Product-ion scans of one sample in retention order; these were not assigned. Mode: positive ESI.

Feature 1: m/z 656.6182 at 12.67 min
264.2632|11 265.2513|5 282.2772|19 300.2830|9 356.3561|5 620.6039|11 638.5995|100 639.5674|6 656.6125|50

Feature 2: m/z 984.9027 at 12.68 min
384.3240|11 386.3389|12 401.3521|14 403.3662|11 665.5928|10 666.5959|13 667.6111|95 949.8609|19 967.8743|100

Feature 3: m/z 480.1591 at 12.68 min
87.0426|6 107.9657|5 133.0642|11 147.0779|10 149.0236|5 207.0371|6 223.0589|13 281.0466|14 381.2773|7 395.1793|100

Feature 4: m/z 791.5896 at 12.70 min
666.5858|10 666.6086|6 702.6054|9 702.6404|5 723.5938|100 791.5982|7

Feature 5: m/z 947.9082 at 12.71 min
381.3810|5 383.4017|6 645.6277|4 647.6403|81 929.8734|10 929.9147|7 947.9091|100

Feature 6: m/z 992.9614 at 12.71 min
381.3731|5 383.3935|8 645.6096|6 647.6410|66 929.9142|12 947.9094|100 947.9666|5 948.9119|4

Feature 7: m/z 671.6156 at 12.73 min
133.0610|6 145.0609|9 163.0719|7 384.3317|5 387.3466|41 388.3447|21 389.3571|5 404.3864|10 592.4909|38 637.2619|7 653.6057|100 653.6589|13

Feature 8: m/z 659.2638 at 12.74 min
105.0683|6 358.3073|17 359.3101|20 360.3141|5 375.3335|4 375.3439|2 376.3207|2 376.3383|9 384.3180|10 385.3315|8 386.3165|3 386.3417|5 387.3419|23 403.3698|17 529.1829|4 529.1942|7 641.5934|45 642.5956|33 642.6292|4 659.2615|100

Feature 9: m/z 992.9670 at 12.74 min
647.6492|47 929.8793|4 929.9095|9 947.8939|100 947.9734|5

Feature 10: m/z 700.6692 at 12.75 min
355.3006|4 384.3252|36 386.3406|9 400.3531|6 401.3517|31 665.5964|100 683.6078|33

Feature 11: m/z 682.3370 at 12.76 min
100.1121|4 364.3569|5 365.3603|6 381.3831|20 382.3861|24 645.6264|6 646.6308|100 664.6430|27

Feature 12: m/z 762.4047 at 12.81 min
384.3206|9 385.3301|14 386.3330|11 401.3575|7 402.3437|8 402.3638|14 403.3701|9 666.5988|10 667.5988|100 677.2739|4 681.5921|5 685.6064|9 685.6228|12 702.6110|9 703.5988|7 703.6285|35 745.3412|9 745.3708|8 745.5096|4

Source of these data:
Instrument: TripleTOF 5600
Study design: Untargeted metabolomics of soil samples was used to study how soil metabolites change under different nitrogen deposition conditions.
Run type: pooled QC
Method: positive mode, TripleTOF 5600
Dataset: Nitrogen deposition soil samples
